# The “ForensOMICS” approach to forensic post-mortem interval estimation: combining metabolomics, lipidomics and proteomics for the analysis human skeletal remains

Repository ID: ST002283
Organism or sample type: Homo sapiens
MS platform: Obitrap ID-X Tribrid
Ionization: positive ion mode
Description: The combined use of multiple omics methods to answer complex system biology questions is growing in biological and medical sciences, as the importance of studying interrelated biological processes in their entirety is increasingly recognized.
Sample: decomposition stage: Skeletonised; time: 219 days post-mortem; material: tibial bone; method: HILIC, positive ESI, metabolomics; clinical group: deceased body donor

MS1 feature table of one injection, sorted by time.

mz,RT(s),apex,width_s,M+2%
651.4821,61,4.8e4,12,-
783.5589,61,2.9e4,4,-
173.4596,62,1.8e5,5,-
519.0408,62,5.2e4,9,-
611.7200,62,4.9e4,23,-
784.0618,62,4.6e4,2,-
859.1003,62,4.2e4,9,-
510.4347,62,3.8e4,16,-
696.0093,62,3.6e4,5,-
950.7226,62,3.5e4,15,-
186.2209,62,3.4e4,41,-
828.0871,62,3.0e4,5,-
173.4615,63,1.5e5,4,-
680.8042,63,4.4e4,7,-
739.5335,65,4.2e4,17,-
372.2587,66,8.9e4,8,-
416.2847,66,6.6e4,3,-
585.4427,66,5.0e4,14,-
673.9960,66,4.2e4,20,-
924.6395,66,3.7e4,5,-
718.0224,66,3.1e4,14,-
761.5460,66,3.1e4,8,-
430.2635,66,3.1e4,12,-
504.3366,66,3.0e4,5,-
173.4623,69,1.4e5,3,-
613.0930,69,4.9e4,4,-
392.3730,69,4.8e4,21,-
423.7760,69,3.6e4,10,-
453.7842,69,3.3e4,9,-
146.0999,69,3.2e4,36,-
655.0774,69,3.1e4,16,-
558.9160,69,2.9e4,5,-
607.7617,73,9.9e4,2,-
797.4952,73,9.0e4,10,-
525.0412,73,7.2e4,6,-
653.4113,73,6.1e4,3,-
626.3952,73,4.6e4,3,-
370.7349,73,4.5e4,3,-
568.0277,73,4.0e4,5,-
701.5576,73,3.3e4,22,-
445.7886,73,3.3e4,10,-
583.0738,76,1.1e5,3,-
164.9198,76,4.4e4,4,-
950.7223,76,3.8e4,15,-
705.5115,76,3.6e4,14,-
862.6700,76,3.6e4,8,-
553.3526,76,3.4e4,17,-
744.4507,76,3.2e4,13,-
556.4031,77,3.2e4,12,-
348.2719,78,3.9e4,15,-
122.0596,78,2.9e4,4,-
593.0866,80,1.0e5,5,-
489.8144,80,5.2e4,13,-
550.9186,80,5.2e4,5,-
680.8038,80,5.1e4,6,-
392.7481,80,4.5e4,35,-
788.4768,80,4.2e4,6,-
518.3153,80,4.2e4,12,-
658.5080,80,3.9e4,7,-
906.6960,80,3.9e4,24,-
642.1093,80,3.8e4,6,-
284.1775,80,3.6e4,28,-
881.1133,80,3.3e4,10,-
627.7683,80,3.1e4,6,-
491.3069,80,3.0e4,8,-
363.3096,80,3.0e4,13,-
582.7039,80,2.9e4,4,-
538.6779,80,2.9e4,5,-
173.4600,82,1.6e5,2,-
753.9707,82,1.1e5,14,-
611.0512,82,8.7e4,15,-
616.9575,82,8.4e4,14,-
519.3760,82,5.1e4,3,-
727.5246,82,4.7e4,8,-
578.7453,82,4.6e4,22,-
528.9059,82,4.4e4,5,-
430.2637,82,4.3e4,11,-
887.6067,82,4.2e4,15,-
564.0700,82,3.9e4,28,-
130.1625,82,3.8e4,5,-
342.2113,82,3.7e4,22,-
700.4242,82,3.6e4,11,-
754.4721,82,3.6e4,16,-
600.3812,82,3.6e4,16,-
832.5016,82,3.5e4,6,-
261.1299,82,3.5e4,36,-
319.2830,82,3.3e4,9,-
252.9963,82,3.1e4,43,-
598.4172,82,2.9e4,2,-
886.0483,83,3.3e4,11,-
149.0703,83,2.9e4,16,-
172.1519,84,3.1e4,35,-
523.6676,86,6.9e4,3,-
627.4340,86,6.2e4,3,-
509.3267,86,3.8e4,3,-
613.0931,86,3.5e4,10,-
228.1948,86,3.2e4,4,-
661.4854,86,3.2e4,11,-
893.5410,86,3.0e4,5,-
125.1068,86,2.9e4,12,-
179.0631,86,2.9e4,48,-
525.0411,88,3.5e4,5,-
401.7627,88,3.1e4,14,-
420.3181,88,2.9e4,22,-
655.0773,88,2.9e4,5,-
651.4819,89,5.0e4,4,-
864.0354,89,4.3e4,12,-
519.3745,89,3.7e4,4,-
695.5083,89,3.3e4,5,-
173.4623,90,7.2e4,4,-
945.6482,90,2.9e4,8,-
844.5830,91,4.1e4,11,-
349.1824,91,3.6e4,23,-
474.2894,91,3.2e4,20,-
305.1559,92,5.8e4,6,-
583.7421,92,5.0e4,3,-
820.5076,92,3.5e4,39,-
859.1000,92,3.4e4,5,-
423.7758,92,3.3e4,15,-
629.4685,92,3.1e4,11,-
644.4566,92,3.0e4,21,-
530.2450,94,8.7e4,5,-
532.2416,94,4.5e4,5,-
644.2544,94,4.2e4,2,-
484.3791,94,3.5e4,13,-
580.9294,94,3.0e4,5,-
547.2719,94,3.0e4,2,-
603.2099,95,7.5e4,3,-
532.2612,95,4.1e4,5,-
426.2705,95,3.6e4,3,-
289.2362,95,2.9e4,25,-
114.0657,95,2.9e4,56,-
506.2266,95,1.4e5,4,-
601.2126,95,9.9e4,3,-
521.2555,95,5.9e4,3,-
618.2375,95,4.0e4,2,-
132.7566,95,3.4e4,3,-
126.0574,95,3.3e4,3,-
204.1375,95,3.1e4,20,-
504.2300,96,2.0e5,5,-
491.2907,96,1.3e5,5,-
764.5696,96,1.1e5,5,-
710.3814,96,1.1e5,3,-
906.2562,96,9.6e4,4,-
583.0736,96,7.8e4,5,-
694.4927,96,6.9e4,5,-
424.2734,96,6.4e4,3,-
597.0451,96,5.2e4,7,-
908.2539,96,4.8e4,5,-
393.2089,96,4.6e4,3,-
132.8682,96,3.5e4,3,-
132.7595,96,3.4e4,2,-
703.2136,96,3.4e4,4,-
701.4068,96,6.1e4,6,-
506.3871,97,1.3e5,6,-
624.1352,97,5.2e4,4,-
981.2748,97,3.4e4,5,-
672.4090,97,3.3e4,16,-
832.2373,97,1.8e5,4,41
644.4899,97,1.8e5,5,-
534.0501,97,1.5e5,7,-
709.3771,97,1.5e5,6,-
492.3222,97,1.4e5,4,-
707.4915,97,1.3e5,3,-
149.3243,97,1.0e5,2,-
779.5800,97,1.0e5,5,-
603.3687,97,1.0e5,4,-
149.2129,97,9.4e4,2,-
737.4999,97,9.4e4,4,-
711.3774,97,9.1e4,5,-
706.4918,97,8.7e4,4,-
475.2957,97,8.3e4,5,-
170.1223,97,8.3e4,3,-
898.1642,97,8.3e4,3,-
907.2560,97,8.0e4,4,-
762.5554,97,7.8e4,3,-
696.4724,97,7.8e4,3,-
620.3948,97,5.9e4,3,-
950.6326,97,5.9e4,3,-
721.1978,97,5.8e4,3,-
662.8295,97,4.7e4,3,-
165.8615,97,4.5e4,3,-
165.8655,97,3.9e4,3,-
624.5032,99,1.0e5,4,-
536.4501,99,8.9e4,5,-
554.1736,99,8.7e4,3,-
869.1434,99,6.5e4,4,-
926.6850,99,5.6e4,4,-
692.1801,99,5.4e4,3,-
623.3841,99,4.3e4,4,-
638.5180,100,2.3e5,6,-
522.4710,100,2.1e5,5,-
478.4453,100,1.9e5,5,-
610.4869,100,1.7e5,6,-
594.4921,100,1.5e5,5,-
682.5799,100,1.5e5,4,-
566.4607,100,1.4e5,6,-
522.4346,100,1.2e5,7,-
478.4094,100,1.1e5,3,-
473.3165,100,9.9e4,5,-
